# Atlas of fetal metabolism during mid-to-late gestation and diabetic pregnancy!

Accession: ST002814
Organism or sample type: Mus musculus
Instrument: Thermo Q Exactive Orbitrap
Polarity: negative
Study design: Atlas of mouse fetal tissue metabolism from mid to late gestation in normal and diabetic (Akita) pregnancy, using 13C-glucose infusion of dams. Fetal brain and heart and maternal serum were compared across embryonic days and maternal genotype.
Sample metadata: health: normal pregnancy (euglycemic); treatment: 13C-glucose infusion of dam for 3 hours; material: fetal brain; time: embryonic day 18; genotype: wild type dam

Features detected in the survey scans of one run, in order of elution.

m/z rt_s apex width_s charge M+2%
139.9664 528 1.3e5 25 - -
140.0174 528 1.2e5 25 - -
340.9954 528 9.6e4 19 - -
585.0489 528 9.2e4 19 - -
103.0293 528 8.5e4 16 - -
167.9954 528 7.9e4 25 - -
140.0008 528 7.2e4 19 - -
139.9960 528 6.2e4 13 - -
867.0835 528 5.8e4 13 - -
223.9924 528 5.6e4 25 - -
160.0231 528 4.1e4 28 - -
161.0071 528 4.1e4 31 - -
295.0795 528 3.8e4 16 - -
184.0596 528 3.4e4 47 - -
269.0892 528 2.6e4 16 - -
362.0772 531 1.9e5 13 - -
102.0260 531 1.8e5 16 - -
407.1048 531 1.7e5 13 - -
219.0604 531 1.6e5 19 - -
148.0225 531 1.4e5 16 - -
246.0715 531 1.2e5 16 - -
217.9874 531 1.1e5 22 - -
182.9538 531 7.4e4 65 - -
303.0928 531 7.2e4 16 - -
274.1393 531 4.8e4 22 - -
149.0258 531 4.8e4 16 - -
488.0556 531 4.8e4 13 - -
448.1103 531 2.9e4 28 - -
400.9872 534 1.5e5 12 - -
661.0423 534 1.3e5 13 - -
182.9556 534 6.2e4 28 - -
231.0258 534 3.9e4 19 - -
644.1769 534 2.6e4 16 - -
364.0632 537 1.7e5 12 - -
194.9951 537 1.4e5 22 - -
103.0019 537 1.3e5 19 - -
163.0230 537 1.3e5 31 - -
617.9998 537 1.1e5 12 - -
336.0677 537 1.1e5 15 - -
476.9818 537 1.0e5 12 - -
117.0080 537 9.9e4 15 - -
287.9932 537 9.3e4 21 - -
297.9537 537 8.0e4 15 - -
217.0449 537 7.7e4 15 - -
400.0392 537 7.2e4 22 - -
498.9644 537 7.1e4 12 - -
415.1003 537 6.8e4 19 - -
281.9349 537 5.7e4 12 - -
210.0061 537 4.9e4 25 - -
135.0095 537 4.5e4 28 - -
260.1235 537 4.0e4 12 - -
135.0426 537 3.9e4 62 - -
397.0769 540 2.0e5 21 - -
433.9399 540 1.6e5 21 - -
259.9692 540 1.5e5 25 - -
503.1587 540 1.3e5 28 1 -
203.0655 540 1.3e5 18 - -
291.0107 540 1.2e5 15 - -
574.9581 540 9.6e4 15 - -
420.0192 540 8.1e4 12 - -
431.0337 540 7.9e4 18 - -
105.0175 540 7.5e4 34 - -
342.0549 540 7.4e4 21 - -
270.9845 540 6.4e4 21 - -
596.9407 540 6.1e4 18 - -
445.0161 540 6.1e4 12 - -
379.0663 540 4.6e4 18 - -
396.0804 540 4.5e4 21 - -
325.1824 540 4.0e4 37 - -
273.0003 540 3.6e4 18 - -
177.0388 540 3.5e4 50 - -
377.9193 540 3.5e4 12 - -
357.9454 543 2.0e5 21 - -
71.0121 543 1.9e5 12 - -
122.9051 543 1.9e5 18 - -
523.9954 543 1.8e5 21 - -
96.9584 543 1.7e5 21 - -
387.1151 543 1.7e5 18 - -
96.9782 543 1.6e5 12 - -
455.9221 543 1.5e5 18 - -
96.9711 543 1.4e5 15 - -
261.0365 543 1.4e5 15 - -
336.8693 543 1.3e5 15 - -
194.9521 543 1.2e5 18 - -
609.0614 543 1.1e5 15 - -
264.0365 543 1.0e5 21 - -
280.0117 543 1.0e5 25 - -
531.9160 543 9.7e4 18 - -
125.0226 543 9.1e4 18 - -
335.0994 543 8.9e4 21 - -
256.9086 543 8.7e4 21 - -
672.9344 543 7.9e4 12 - -
96.9706 543 7.7e4 15 - -
320.9791 543 7.2e4 15 - -
601.1351 543 7.1e4 18 - -
139.0052 543 6.8e4 28 - -
440.0314 543 6.5e4 21 - -
416.9637 543 6.5e4 21 - -
694.9172 543 6.1e4 12 - -
137.9387 543 5.9e4 31 - -
176.9411 543 5.9e4 15 - -
179.0673 543 5.5e4 22 - -
96.9720 543 4.7e4 15 - -
519.0491 543 4.0e4 15 - -
477.9034 543 2.6e4 21 - -
118.0118 546 2.1e5 12 - -
355.0082 546 2.1e5 18 1 -
133.0168 546 1.9e5 18 - -
366.1066 546 1.8e5 18 - -
294.9259 546 1.8e5 18 - -
308.0558 546 1.8e5 31 - -
98.9721 546 1.7e5 21 - -
201.0362 546 1.7e5 25 - -
272.9225 546 1.6e5 21 - -
133.0018 546 1.6e5 19 - -
263.0356 546 1.5e5 25 - -
543.0265 546 1.3e5 15 - -
135.9431 546 1.3e5 28 - -
134.0210 546 1.3e5 18 - -
133.0320 546 1.2e5 15 - -
398.9533 546 1.2e5 18 - -
361.0105 546 1.1e5 18 - -
255.9111 546 1.0e5 21 - -
133.0198 546 1.0e5 25 - -
225.0598 546 9.8e4 18 - -
239.0756 546 8.9e4 21 - -
439.0830 546 8.8e4 21 - -
134.0200 546 8.4e4 18 - -
132.9998 546 8.2e4 18 - -
198.9160 546 7.9e4 31 - -
72.9913 546 7.4e4 22 - -
300.9768 546 7.4e4 12 - -
268.9817 546 6.8e4 18 - -
738.9807 546 6.8e4 12 - -
382.9936 546 6.7e4 15 - -
133.9740 546 6.6e4 15 - -
206.0652 546 6.6e4 18 - -
553.8977 546 6.0e4 18 - -
235.0120 546 5.8e4 31 - -
375.0076 546 5.6e4 15 - -
225.9833 546 5.5e4 15 - -
239.9788 546 4.9e4 12 - -
245.0262 546 4.7e4 19 - -
279.5649 546 4.7e4 15 - -
252.0375 546 4.6e4 28 - -
396.9767 546 4.6e4 12 - -
261.0059 546 4.5e4 18 - -
412.8671 546 4.3e4 22 - -
159.0279 546 4.2e4 18 - -
336.9980 546 4.1e4 12 - -
182.8963 546 3.2e4 34 - -
280.0338 546 2.6e4 34 - -
276.0234 549 1.9e5 15 - -
196.8930 549 1.9e5 12 - -
396.9892 549 1.8e5 22 - -
133.0337 549 1.7e5 15 - -
96.9644 549 1.7e5 15 - -
324.0714 549 1.6e5 15 - -
238.9754 549 1.4e5 18 - -
479.0756 549 1.3e5 15 - -
179.1176 549 1.2e5 25 - -
362.0131 549 9.7e4 18 - -
179.0871 549 9.4e4 9 - -
132.9911 549 9.2e4 12 - -
274.0239 549 9.0e4 12 - -
252.9227 549 8.0e4 25 - -
414.8434 549 7.5e4 18 - -
231.9928 549 7.3e4 22 - -
192.0494 549 7.3e4 18 - -
141.0175 549 6.6e4 25 - -
318.9872 549 6.3e4 25 - -
228.0473 549 5.7e4 22 - -
432.8537 549 5.7e4 18 - -
232.9963 549 5.7e4 22 - -
72.0155 549 5.4e4 15 - -
406.0307 549 5.3e4 37 - -
219.0345 549 5.1e4 25 - -
496.9294 549 5.1e4 12 - -
510.8562 549 4.8e4 19 - -
175.9448 549 4.6e4 21 - -
308.9902 549 4.4e4 12 - -
418.9713 549 4.4e4 22 - -
221.9826 549 4.0e4 28 - -
232.9779 549 4.0e4 53 - -
283.0283 549 3.5e4 31 - -
96.9549 549 3.4e4 15 - -
330.8775 549 3.2e4 22 - -
532.8390 549 2.6e4 19 - -
297.1512 549 2.4e4 31 - -
391.0211 552 1.9e5 12 - -
294.0480 552 1.6e5 16 - -
266.9661 552 1.5e5 19 - -
134.0103 552 1.4e5 22 - -
179.0310 552 1.3e5 18 - -
392.0243 552 1.2e5 9 - -
316.9523 552 1.1e5 22 - -
135.0345 552 9.8e4 44 - -
314.8783 552 9.4e4 25 - -
96.9931 552 8.2e4 25 - -
336.8851 552 7.7e4 25 - -
512.8192 552 7.4e4 22 - -
134.0567 552 7.1e4 22 - -
362.9942 552 6.8e4 25 - -
434.8615 552 6.4e4 22 - -
378.9792 552 5.8e4 22 - -
311.1670 552 5.6e4 31 - -
504.0084 552 5.5e4 19 - -
296.0545 552 4.9e4 13 - -
565.0087 552 4.3e4 12 - -
394.8440 552 4.0e4 19 - -
135.0696 552 3.9e4 32 - -
394.0650 556 2.1e5 31 - -
417.0180 556 1.6e5 16 - -
171.9989 556 1.4e5 16 - -
133.0231 556 1.2e5 19 - -
484.9837 556 9.0e4 16 - -
179.0830 556 7.1e4 28 - -
134.0344 556 5.8e4 22 - -
348.0234 556 5.6e4 19 - -
312.9758 556 4.7e4 13 - -
207.0021 556 4.4e4 13 - -
135.0228 556 4.1e4 50 - -
377.0105 559 1.6e5 16 1 -
535.0337 559 1.2e5 19 - -
497.0520 559 7.3e4 16 - -
322.0516 559 5.0e4 19 - -
328.9351 559 4.9e4 22 - -
402.9658 559 4.8e4 13 - -
426.9112 559 3.9e4 13 - -
74.0231 559 2.6e4 51 - -
126.0291 559 2.4e4 129 - -
289.1138 562 1.8e5 16 1 -
242.0324 562 1.7e5 19 - -
135.0105 562 8.4e4 41 - -
346.9457 562 7.5e4 25 - -
422.0238 562 7.0e4 16 - -
207.0030 562 5.9e4 19 - -
207.0232 562 5.4e4 13 - -
206.9800 562 4.8e4 25 - -
326.9715 562 4.7e4 13 - -
304.9803 562 4.4e4 29 - -
425.0358 562 4.3e4 13 - -
228.9949 562 4.0e4 19 - -
390.9525 562 3.8e4 29 - -
307.1491 562 2.6e4 13 - -
665.0265 562 2.2e4 19 - -
282.0187 565 2.1e5 22 2 -
152.9844 565 1.1e5 22 - -
283.5237 565 8.6e4 19 2 -
196.0107 565 8.0e4 13 - -
283.0218 565 7.3e4 19 - -
587.0265 565 5.4e4 16 - -
182.9951 565 5.3e4 66 - -
379.0164 565 5.2e4 19 - -
285.0287 565 5.1e4 16 - -
685.0032 565 5.0e4 16 - -
763.1869 565 3.9e4 16 - -
182.0110 565 3.8e4 19 - -
284.5270 565 3.0e4 16 - -
364.9559 565 2.6e4 16 - -
226.0011 565 2.5e4 16 - -
196.9894 565 2.2e4 19 - -
91.0294 565 1.9e4 268 - -
425.0781 568 9.7e4 19 - -
79.9553 568 6.0e4 29 - -
122.0230 568 1.3e4 19 - -
338.9866 572 1.2e5 19 - -
449.0310 572 1.1e5 19 - -
536.0657 572 9.2e4 19 - -
182.9537 572 6.7e4 35 - -
723.9081 572 6.5e4 25 - -
460.0245 572 4.8e4 16 - -
178.9015 572 4.4e4 44 - -
371.9442 572 4.4e4 13 - -
701.9380 572 2.5e4 16 - -
353.9336 572 2.2e4 13 - -
176.0182 572 2.0e4 16 - -
310.9864 572 2.0e4 22 - -
252.4891 575 1.5e5 19 2 -
565.9579 575 7.2e4 16 2 -
559.9042 575 4.3e4 22 - -
641.9083 575 2.7e4 19 - -
522.9507 575 2.6e4 13 - -
583.9620 575 2.5e4 16 - -
259.0103 575 2.5e4 29 - -
249.1482 575 2.4e4 85 - -
182.9280 575 2.2e4 32 - -
542.9248 575 2.1e4 13 - -
516.9697 578 1.8e5 22 2 -
625.9312 578 1.6e5 22 1 15
456.0193 578 1.5e5 13 - -
545.9647 578 8.9e4 19 1 -
543.9314 578 8.6e4 22 - -
276.9792 578 7.7e4 26 2 -
284.9766 578 7.7e4 22 - -
323.0266 578 7.4e4 19 - -
570.9599 578 7.3e4 22 - -
663.0213 578 6.8e4 16 - -
175.0342 578 6.2e4 19 - -
480.9688 578 5.8e4 16 - -
576.9466 578 5.4e4 22 2 -
465.4733 578 5.0e4 16 - -
94.9912 578 4.3e4 38 - -
647.9126 578 4.3e4 29 - -
501.0389 578 4.2e4 13 - -
511.0012 578 3.9e4 16 - -
180.5199 578 3.8e4 16 - -
528.4557 578 3.7e4 19 - -
176.0377 578 3.6e4 13 - -
424.9746 578 3.6e4 22 - -
200.9919 578 3.4e4 19 - -
392.9012 578 2.9e4 26 - -
264.9736 578 2.9e4 22 - -
407.0061 578 2.7e4 19 - -
442.9721 578 2.5e4 13 - -
126.4972 578 2.2e4 16 - -
717.0722 578 2.1e4 23 - -
535.9450 578 2.1e4 16 - -
439.0158 578 1.9e4 13 - -
509.9450 578 1.8e4 13 - -
770.0237 578 1.4e4 16 - -
467.0416 581 2.0e5 16 1 -
519.0489 581 1.6e5 13 - -
263.0341 581 1.1e5 16 - -
317.0971 581 1.1e5 16 - -
766.0142 581 1.0e5 19 1 -
254.9897 581 1.0e5 16 - -
230.9951 581 9.9e4 19 - -
282.0274 581 9.3e4 23 - -
296.0064 581 8.7e4 51 - -
264.0378 581 7.9e4 19 - -
416.9637 581 5.6e4 16 - -
505.9460 581 4.7e4 19 - -
415.0737 581 4.7e4 16 - -
360.0074 581 4.2e4 13 - -
787.9901 581 3.9e4 13 - -
318.9987 581 3.5e4 13 - -
748.0514 581 3.4e4 19 - -
271.9984 581 3.0e4 13 - -
524.9584 581 2.9e4 16 - -
408.0092 581 2.5e4 13 - -
308.9765 581 2.5e4 19 - -
587.9345 581 2.2e4 19 - -
114.9562 581 1.7e4 151 - -
584.9350 581 1.6e4 13 - -
561.9421 581 1.4e4 16 - -
393.0055 584 8.3e4 19 - -
549.9348 584 7.0e4 26 1 -
339.0342 584 6.3e4 26 - -
742.0644 584 6.1e4 16 - -
373.0979 584 3.9e4 16 - -
184.9662 584 3.9e4 22 - -
160.9602 584 3.6e4 19 - -
260.1235 584 3.4e4 19 - -
302.0630 584 2.8e4 22 - -
281.0026 584 2.7e4 25 - -
545.0992 587 5.5e4 13 - -
274.1393 587 4.9e4 19 - -
205.0335 587 4.4e4 48 - -
262.9615 587 3.1e4 16 - -
349.0519 587 3.1e4 22 - -
263.0405 587 3.0e4 35 - -
282.9609 587 2.7e4 16 - -
182.9767 587 2.5e4 32 - -
316.0323 591 9.3e4 19 - -
182.9542 591 7.5e4 88 - -
407.0508 591 6.5e4 19 - -
569.1300 591 6.2e4 13 - -
566.1199 591 5.0e4 16 - -
182.8963 591 4.7e4 58 - -
303.1530 591 3.5e4 22 - -
341.1073 591 3.4e4 25 - -
567.1245 591 3.4e4 13 - -
707.0813 591 2.8e4 13 - -
243.0616 591 2.8e4 32 - -
149.0073 591 2.7e4 25 - -
88.0023 591 1.7e4 533 - -
113.0339 591 1.4e4 150 - -
443.0139 594 1.4e5 22 1 28
545.1467 594 1.2e5 16 - -
303.1382 594 1.1e5 16 - -
303.0959 594 1.1e5 22 - -
129.0414 594 9.7e4 19 - -
810.0750 594 8.4e4 13 - -
705.1472 594 8.3e4 13 - -
832.0487 594 7.3e4 16 1 -
415.5182 594 7.1e4 16 2 -
303.1181 594 6.1e4 16 - -
514.1681 594 5.7e4 16 - -
303.0582 594 5.7e4 13 - -
479.0345 594 4.8e4 22 - -
443.0952 594 4.7e4 19 - -
156.0284 594 4.2e4 22 - -
615.2558 594 2.2e4 16 - -
157.0600 594 1.9e4 86 - -
285.1235 594 1.7e4 13 - -
113.0590 594 1.7e4 557 - -
254.2475 594 1.7e4 83 - -
122.0311 594 1.6e4 564 - -
618.1054 594 1.2e4 13 - -
